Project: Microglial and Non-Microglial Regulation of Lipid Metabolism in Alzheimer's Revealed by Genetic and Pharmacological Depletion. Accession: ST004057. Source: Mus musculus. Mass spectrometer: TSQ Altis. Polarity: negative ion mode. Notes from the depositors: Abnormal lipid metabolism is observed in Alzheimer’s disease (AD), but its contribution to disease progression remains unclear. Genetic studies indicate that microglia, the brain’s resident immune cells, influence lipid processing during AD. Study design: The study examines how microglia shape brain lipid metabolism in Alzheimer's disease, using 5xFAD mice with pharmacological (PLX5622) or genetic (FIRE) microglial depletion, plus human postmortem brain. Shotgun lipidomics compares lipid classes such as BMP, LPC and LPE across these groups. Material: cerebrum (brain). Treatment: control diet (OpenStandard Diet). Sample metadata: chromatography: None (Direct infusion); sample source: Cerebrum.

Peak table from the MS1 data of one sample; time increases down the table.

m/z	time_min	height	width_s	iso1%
991.8	0.03	5.4e4	8	-
734.5	0.03	9.4e4	2	-
880.8	0.03	5.4e4	6	-
945.7	0.03	4.4e4	13	-
926.2	0.04	4.2e4	4	-
627.9	0.04	4.0e4	6	-
952.4	0.04	3.7e4	10	-
754.6	0.05	1.0e5	12	-
526.8	0.05	8.8e4	6	-
743.6	0.05	8.8e4	7	-
960.7	0.05	3.8e4	4	-
613.3	0.05	3.4e4	3	-
928.0	0.05	1.9e4	4	-
683.7	0.06	1.0e5	3	-
616.7	0.06	8.4e4	6	-
677.3	0.06	8.0e4	3	-
507.2	0.06	6.2e4	3	-
934.4	0.06	5.9e4	5	-
619.7	0.06	5.7e4	3	-
915.1	0.06	5.6e4	7	-
990.5	0.06	4.5e4	6	-
995.7	0.06	3.9e4	5	-
728.2	0.07	1.1e5	7	-
647.1	0.07	1.0e5	3	-
878.4	0.07	8.5e4	2	-
618.6	0.07	7.7e4	5	-
871.2	0.07	7.1e4	5	-
861.8	0.07	4.3e4	5	-
581.2	0.08	8.9e4	2	-
500.4	0.08	8.7e4	4	-
689.3	0.08	8.1e4	7	-
957.6	0.08	6.7e4	3	-
891.3	0.08	6.4e4	5	-
769.8	0.08	6.2e4	3	-
938.4	0.08	5.4e4	3	-
831.8	0.08	5.3e4	4	-
769.6	0.08	1.4e5	7	-
898.7	0.08	8.9e4	5	-
665.9	0.08	8.7e4	3	-
590.6	0.08	8.3e4	11	-
712.1	0.08	6.8e4	3	-
952.9	0.08	6.2e4	4	57
933.5	0.08	6.1e4	3	-
605.3	0.08	5.3e4	3	-
799.0	0.08	5.3e4	6	-
872.7	0.08	5.1e4	7	-
917.4	0.08	3.7e4	3	-
523.5	0.09	6.7e4	7	-
966.7	0.09	6.4e4	3	-
567.5	0.09	4.7e4	3	-
881.4	0.10	9.0e4	4	-
703.2	0.10	7.9e4	5	-
851.6	0.10	7.0e4	7	-
987.1	0.10	6.9e4	3	-
737.4	0.10	6.2e4	4	-
980.6	0.10	6.0e4	4	-
740.4	0.10	6.0e4	5	-
918.5	0.10	5.8e4	7	-
984.5	0.10	5.7e4	5	82
955.0	0.10	5.6e4	9	-
580.5	0.10	5.2e4	5	-
854.0	0.10	5.2e4	5	-
892.1	0.10	5.0e4	5	-
943.2	0.10	3.1e4	6	-
777.7	0.11	9.6e4	5	-
884.9	0.11	7.2e4	3	-
677.7	0.11	7.0e4	5	-
901.5	0.11	6.4e4	5	-
692.1	0.11	6.1e4	7	-
980.0	0.11	6.0e4	5	-
697.2	0.11	5.6e4	5	-
662.9	0.11	5.6e4	2	-
997.1	0.11	3.4e4	8	-
948.4	0.11	3.1e4	5	-
501.9	0.12	1.4e5	2	-
922.7	0.12	8.5e4	7	-
641.8	0.12	6.4e4	4	-
781.9	0.12	6.3e4	4	-
899.8	0.12	5.6e4	3	-
616.2	0.12	5.6e4	6	-
584.0	0.12	5.3e4	3	-
755.8	0.12	5.2e4	5	-
719.8	0.12	5.0e4	9	-
932.7	0.12	5.0e4	6	-
912.0	0.12	4.6e4	6	-
955.5	0.12	4.1e4	5	-
973.7	0.12	4.1e4	6	-
903.8	0.12	3.7e4	4	-
957.1	0.12	3.6e4	3	-
978.2	0.12	3.0e4	4	-
704.7	0.13	1.0e5	4	-
711.5	0.13	1.0e5	5	-
640.0	0.13	8.2e4	8	-
735.9	0.13	7.8e4	7	-
523.9	0.13	7.6e4	5	-
696.8	0.13	7.0e4	8	-
922.4	0.13	6.4e4	8	-
995.1	0.13	4.2e4	4	66
510.1	0.13	3.5e4	7	-
745.7	0.13	9.6e4	5	-
634.7	0.13	7.6e4	8	-
607.4	0.13	6.7e4	14	-
982.6	0.13	5.9e4	5	-
930.6	0.13	5.1e4	6	86
861.9	0.13	5.0e4	3	-
968.0	0.13	4.6e4	5	-
903.4	0.14	1.3e5	2	-
905.7	0.14	9.6e4	7	-
737.7	0.14	9.2e4	5	-
660.6	0.14	7.9e4	16	-
894.4	0.14	7.9e4	4	-
526.9	0.14	6.6e4	2	-
907.4	0.14	6.5e4	3	-
635.5	0.14	6.2e4	9	-
944.3	0.14	6.1e4	4	-
530.4	0.14	5.5e4	4	-
898.4	0.14	5.3e4	6	-
571.4	0.14	5.3e4	5	-
733.3	0.14	5.1e4	4	-
950.9	0.14	4.9e4	3	83
948.8	0.14	2.8e4	4	-
812.3	0.15	9.1e4	5	-
629.4	0.15	8.9e4	4	-
668.7	0.15	8.7e4	5	-
508.6	0.15	7.7e4	3	-
665.0	0.15	6.6e4	5	-
589.0	0.15	6.3e4	6	-
977.6	0.15	5.6e4	8	-
533.6	0.15	5.5e4	12	-
953.8	0.15	5.1e4	10	-
621.0	0.15	4.9e4	4	-
853.2	0.15	4.3e4	4	-
569.8	0.16	9.9e4	6	-
623.3	0.16	8.5e4	7	-
525.2	0.16	8.3e4	6	-
655.4	0.16	8.2e4	7	-
874.5	0.16	6.6e4	11	-
883.0	0.17	8.7e4	4	-
894.9	0.17	7.3e4	7	90
931.0	0.17	5.4e4	3	80
741.6	0.17	5.2e4	3	-
627.9	0.18	9.9e4	2	-
684.9	0.18	8.6e4	5	-
674.7	0.18	7.6e4	5	-
760.0	0.18	7.5e4	4	-
907.8	0.18	7.0e4	3	-
799.0	0.18	6.3e4	6	-
613.8	0.18	6.1e4	5	-
518.0	0.18	4.6e4	4	-
604.4	0.18	3.7e4	5	-
689.7	0.18	9.0e4	5	-
964.1	0.18	8.8e4	6	47
584.1	0.18	7.3e4	8	-
742.9	0.18	7.1e4	4	-
926.5	0.18	7.1e4	3	-
681.4	0.18	6.9e4	3	-
513.1	0.18	6.5e4	8	-
855.5	0.18	6.3e4	5	-
917.4	0.18	5.1e4	8	-
934.6	0.18	4.8e4	7	-
953.5	0.18	4.4e4	4	-
870.4	0.18	4.4e4	8	-
994.0	0.18	4.3e4	5	-
630.4	0.18	3.6e4	5	-
957.5	0.18	3.6e4	3	-
968.3	0.18	2.6e4	4	-
574.8	0.19	1.3e5	4	-
667.8	0.19	1.1e5	6	-
758.1	0.19	1.0e5	3	-
603.7	0.19	8.7e4	12	-
523.4	0.19	8.0e4	5	-
943.7	0.19	7.6e4	6	50
666.6	0.19	7.4e4	6	-
647.8	0.19	6.8e4	4	-
915.9	0.19	6.3e4	5	-
618.9	0.19	4.0e4	3	-
996.6	0.19	3.7e4	9	-
935.1	0.19	3.4e4	5	-
982.9	0.19	3.3e4	4	-
729.5	0.20	1.3e5	5	-
633.8	0.20	1.0e5	2	-
819.7	0.20	9.5e4	5	-
594.7	0.20	9.5e4	4	-
712.8	0.20	8.9e4	9	-
691.7	0.20	8.4e4	7	-
827.2	0.20	8.3e4	4	-
611.5	0.20	7.3e4	7	-
630.7	0.20	6.7e4	11	-
753.6	0.20	6.4e4	8	-
614.4	0.20	6.4e4	3	-
733.7	0.20	6.1e4	9	-
992.5	0.20	5.3e4	2	-
908.4	0.20	4.9e4	5	-
661.1	0.21	9.3e4	6	-
586.9	0.21	8.7e4	9	-
706.7	0.21	8.5e4	6	-
697.1	0.21	7.9e4	6	-
923.8	0.21	6.6e4	3	56
644.2	0.21	5.6e4	6	-
913.8	0.21	5.3e4	8	-
